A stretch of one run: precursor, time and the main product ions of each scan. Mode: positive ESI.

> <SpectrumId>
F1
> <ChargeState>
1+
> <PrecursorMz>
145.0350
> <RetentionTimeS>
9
#M/Z	Rel. Int.
122.019	64
121.966	13
120.981	25
102.970	34
97.008	6
84.960	100
56.965	4

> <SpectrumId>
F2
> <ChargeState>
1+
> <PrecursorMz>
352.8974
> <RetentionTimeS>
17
#M/Z	Rel. Int.
233.088	6
233.051	72
215.041	5
196.865	5
191.076	15
191.040	20
180.003	15
177.061	61
177.025	68
176.029	15
164.029	5
159.999	5
158.019	4
120.003	49
98.919	12
96.922	5
90.977	12
82.945	20
80.948	100
62.982	6

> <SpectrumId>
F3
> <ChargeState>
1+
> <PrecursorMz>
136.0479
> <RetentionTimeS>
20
#M/Z	Rel. Int.
136.048	35
119.016	100
90.037	8
77.006	12
74.990	7
73.029	31

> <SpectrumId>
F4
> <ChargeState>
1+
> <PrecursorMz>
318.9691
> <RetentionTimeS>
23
#M/Z	Rel. Int.
264.985	11
203.052	98
194.022	8
150.976	6
150.014	8
138.906	25
135.003	11
132.987	6
82.945	12
80.948	100

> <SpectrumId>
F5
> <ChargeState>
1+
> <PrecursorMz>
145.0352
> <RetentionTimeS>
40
#M/Z	Rel. Int.
122.019	72
121.966	6
120.981	23
102.970	35
97.008	7
84.960	100

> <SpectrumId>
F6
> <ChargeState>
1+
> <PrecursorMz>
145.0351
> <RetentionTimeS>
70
#M/Z	Rel. Int.
138.992	4
122.019	66
121.966	11
120.981	27
102.970	37
100.112	7
97.008	5
84.960	100
56.965	5

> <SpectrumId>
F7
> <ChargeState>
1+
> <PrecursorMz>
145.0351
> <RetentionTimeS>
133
#M/Z	Rel. Int.
122.019	64
121.966	10
120.981	26
102.970	34
97.008	6
84.960	100
56.965	5

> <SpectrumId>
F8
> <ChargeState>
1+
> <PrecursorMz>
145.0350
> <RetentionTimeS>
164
#M/Z	Rel. Int.
122.019	63
121.966	10
120.981	23
102.970	32
97.007	6
84.960	100
56.965	5

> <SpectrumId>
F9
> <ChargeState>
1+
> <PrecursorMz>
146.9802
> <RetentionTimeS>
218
#M/Z	Rel. Int.
142.026	12
128.049	6
124.015	68
123.964	100
123.022	4
122.019	16
118.065	4
106.963	4
105.954	5
97.008	26
88.953	24
84.960	17
64.928	15

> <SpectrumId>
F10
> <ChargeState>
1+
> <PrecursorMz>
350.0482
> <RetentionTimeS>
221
#M/Z	Rel. Int.
304.016	9
286.005	20
281.000	100
263.993	6
262.989	84
244.978	6
217.038	15
199.027	86
181.017	33
90.977	8

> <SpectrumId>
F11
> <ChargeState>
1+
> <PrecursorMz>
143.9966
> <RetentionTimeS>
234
#M/Z	Rel. Int.
122.019	36
121.966	12
120.981	25
120.023	9
102.970	33
97.007	5
88.023	39
84.960	100
79.018	40
70.013	4
56.965	9

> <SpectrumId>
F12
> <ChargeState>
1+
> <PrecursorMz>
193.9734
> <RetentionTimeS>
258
#M/Z	Rel. Int.
135.044	100
107.049	5
58.066	29

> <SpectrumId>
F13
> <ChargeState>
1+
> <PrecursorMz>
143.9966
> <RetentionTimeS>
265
#M/Z	Rel. Int.
122.019	35
121.966	17
120.981	22
120.023	9
102.970	30
97.028	4
97.007	5
88.023	75
84.960	100
79.018	90
70.013	7
56.965	18

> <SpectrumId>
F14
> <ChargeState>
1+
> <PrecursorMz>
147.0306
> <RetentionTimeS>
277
#M/Z	Rel. Int.
142.026	14
124.015	60
123.964	100
123.022	4
122.019	12
102.990	5
97.007	9
88.953	14
84.960	18
64.927	24

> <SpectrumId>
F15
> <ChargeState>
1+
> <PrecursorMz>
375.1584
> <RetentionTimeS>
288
#M/Z	Rel. Int.
375.158	34
177.085	19
176.082	100
148.087	6
148.050	23

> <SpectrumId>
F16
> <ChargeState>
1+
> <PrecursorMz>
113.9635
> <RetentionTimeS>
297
#M/Z	Rel. Int.
113.964	4
108.958	7
100.024	6
100.006	5
96.081	18
91.057	7
91.001	9
90.948	17
80.034	38
72.937	32
72.081	4
71.029	100

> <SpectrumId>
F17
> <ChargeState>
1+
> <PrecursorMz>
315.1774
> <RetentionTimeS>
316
#M/Z	Rel. Int.
315.177	100
268.909	4
257.996	3
250.938	11
250.900	3
246.044	3
232.928	13
224.865	3
177.025	3
170.028	3
149.059	6
140.015	3
84.960	3

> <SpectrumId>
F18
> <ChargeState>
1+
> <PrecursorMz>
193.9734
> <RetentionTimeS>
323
#M/Z	Rel. Int.
135.044	100
107.049	5
58.066	31

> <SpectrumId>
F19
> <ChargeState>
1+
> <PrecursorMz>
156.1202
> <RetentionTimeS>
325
#M/Z	Rel. Int.
144.966	5
133.975	10
133.104	24
126.955	6
121.068	4
115.964	21
114.965	4
113.963	4
105.073	100
93.037	9
77.042	12
74.938	7
74.931	4
72.937	4
56.965	9
53.940	5

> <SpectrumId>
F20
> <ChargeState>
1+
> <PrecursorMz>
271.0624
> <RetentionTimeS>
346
#M/Z	Rel. Int.
271.063	100
266.910	20
248.901	26
238.915	6
220.906	15
210.921	24
192.910	35
140.026	6
84.960	21
58.898	3

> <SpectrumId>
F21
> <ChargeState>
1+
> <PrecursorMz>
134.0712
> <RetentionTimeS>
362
#M/Z	Rel. Int.
134.071	100
119.957	13
108.011	4
105.073	4
103.956	4
101.011	3
100.006	20
99.006	51
98.007	3
91.928	6
91.000	20
90.001	44
89.002	4
88.022	3
80.112	3
76.926	3
71.029	19
51.940	3

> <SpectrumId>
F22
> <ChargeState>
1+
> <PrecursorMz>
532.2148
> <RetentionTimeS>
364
#M/Z	Rel. Int.
486.184	12
445.156	100
427.146	35
409.138	6
365.204	7
347.192	8
213.969	65
195.958	67
190.953	73
172.943	76
165.029	6
154.931	8
117.957	6
87.011	5
56.965	5

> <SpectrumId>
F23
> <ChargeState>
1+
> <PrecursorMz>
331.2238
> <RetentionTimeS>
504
#M/Z	Rel. Int.
331.224	100
285.852	8
284.883	11
266.874	6
244.888	7
149.060	11
145.858	6
95.086	5
56.074	5

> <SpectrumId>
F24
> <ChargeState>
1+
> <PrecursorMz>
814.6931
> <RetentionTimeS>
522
#M/Z	Rel. Int.
185.077	16
184.073	100
125.000	4
86.096	11

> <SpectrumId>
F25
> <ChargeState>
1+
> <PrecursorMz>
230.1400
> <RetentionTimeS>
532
#M/Z	Rel. Int.
230.141	100
188.978	7
184.889	12
183.974	8
165.963	55
148.087	20
144.988	6
136.960	19
121.973	46
120.965	11
119.957	12
118.949	9
53.988	5
52.995	4

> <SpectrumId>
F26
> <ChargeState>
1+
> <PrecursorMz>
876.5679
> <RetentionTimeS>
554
#M/Z	Rel. Int.
625.516	5
184.073	100
146.982	28
125.000	6
86.097	26

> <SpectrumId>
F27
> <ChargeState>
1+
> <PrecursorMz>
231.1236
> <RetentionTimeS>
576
#M/Z	Rel. Int.
231.120	100
189.114	22
184.889	14
167.962	15
165.963	23
149.082	13
148.087	24
123.972	20
121.972	17
121.843	11
118.949	12
90.892	9
68.999	8
58.953	8

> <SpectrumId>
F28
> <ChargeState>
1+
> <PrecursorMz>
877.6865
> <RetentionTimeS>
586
#M/Z	Rel. Int.
185.077	7
184.073	100
146.982	11
125.000	8
86.096	22

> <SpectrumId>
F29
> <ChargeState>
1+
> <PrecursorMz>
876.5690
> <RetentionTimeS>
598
#M/Z	Rel. Int.
184.073	100
146.982	14
125.000	5
86.097	25

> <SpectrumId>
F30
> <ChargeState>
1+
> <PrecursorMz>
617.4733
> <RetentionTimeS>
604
#M/Z	Rel. Int.
617.475	100
591.218	6
339.249	42
337.234	11
124.065	5

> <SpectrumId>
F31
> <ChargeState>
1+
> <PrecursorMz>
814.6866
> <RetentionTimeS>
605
#M/Z	Rel. Int.
185.077	14
184.073	100
125.000	6
86.096	13

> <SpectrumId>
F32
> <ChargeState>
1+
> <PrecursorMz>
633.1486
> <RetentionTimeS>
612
#M/Z	Rel. Int.
633.148	100
447.343	6
396.974	6
373.102	7
362.029	6
359.068	21
358.069	24
357.068	29
328.115	6
302.057	8
301.060	19
287.006	12
225.062	7
225.042	6
224.065	8
223.063	11
169.052	8
93.054	11
91.057	58
73.047	11

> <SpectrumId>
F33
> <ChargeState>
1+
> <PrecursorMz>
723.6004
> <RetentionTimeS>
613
#M/Z	Rel. Int.
723.605	100
665.474	7
664.468	31
541.479	11
540.475	55
184.074	4
146.982	37
86.096	40
71.073	2

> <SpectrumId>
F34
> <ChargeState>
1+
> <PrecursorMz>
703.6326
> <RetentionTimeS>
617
#M/Z	Rel. Int.
703.632	17
185.077	15
184.073	100
125.000	4
86.096	11

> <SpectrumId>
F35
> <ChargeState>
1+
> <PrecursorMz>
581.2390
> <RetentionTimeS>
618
#M/Z	Rel. Int.
581.238	10
537.251	4
299.137	18
297.122	13
295.106	31
284.111	6
283.107	100
255.112	12
253.097	37
241.097	70
229.097	6
226.074	9
225.101	5

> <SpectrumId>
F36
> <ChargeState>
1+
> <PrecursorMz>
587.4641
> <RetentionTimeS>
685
#M/Z	Rel. Int.
587.463	100
569.977	4
246.779	3

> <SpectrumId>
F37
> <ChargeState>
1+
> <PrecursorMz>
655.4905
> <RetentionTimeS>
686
#M/Z	Rel. Int.
655.489	100
475.464	7
450.429	6
317.206	33
219.822	5

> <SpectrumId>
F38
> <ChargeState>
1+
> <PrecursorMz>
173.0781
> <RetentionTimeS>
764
#M/Z	Rel. Int.
173.078	100
50.902	1

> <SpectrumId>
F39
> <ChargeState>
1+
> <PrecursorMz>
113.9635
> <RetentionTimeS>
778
#M/Z	Rel. Int.
100.024	5
91.001	12
80.034	34
72.937	5
71.029	100

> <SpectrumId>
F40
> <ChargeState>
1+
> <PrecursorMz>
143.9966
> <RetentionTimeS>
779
#M/Z	Rel. Int.
121.966	8
88.023	57
84.960	7
79.018	100
70.013	13
56.965	13

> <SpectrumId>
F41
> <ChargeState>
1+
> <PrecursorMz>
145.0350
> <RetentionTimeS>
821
#M/Z	Rel. Int.
122.019	52
121.966	7
120.981	23
102.970	33
84.960	100

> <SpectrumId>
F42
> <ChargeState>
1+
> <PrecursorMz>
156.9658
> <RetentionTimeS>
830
#M/Z	Rel. Int.
151.960	15
144.966	35
133.975	4
133.950	19
129.979	6
126.955	35
125.002	100
123.966	11
115.964	10
111.968	8
106.992	36
106.963	5
105.955	7
97.007	40
88.952	10
86.973	8
78.997	5
70.942	7
53.940	30

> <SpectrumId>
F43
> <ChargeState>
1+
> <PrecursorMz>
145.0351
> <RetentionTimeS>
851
#M/Z	Rel. Int.
122.019	70
121.966	27
120.981	22
102.970	33
97.008	6
84.960	100
62.929	5
56.965	4

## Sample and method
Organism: Homo sapiens
Mass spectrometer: Q Exactive
Preparation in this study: 80% ethanol extraction of NIST SRM 1950 serum; UHPLC on Phenomenex Luna 1.6 um C18 Polar column coupled to Q Exactive Orbitrap.
Sample: extract: 80% ethanol; dose: dilution factor 0.5; method: C18 Polar column, Q Exactive, LC-MS/MS; material: serum (NIST SRM 1950)
Data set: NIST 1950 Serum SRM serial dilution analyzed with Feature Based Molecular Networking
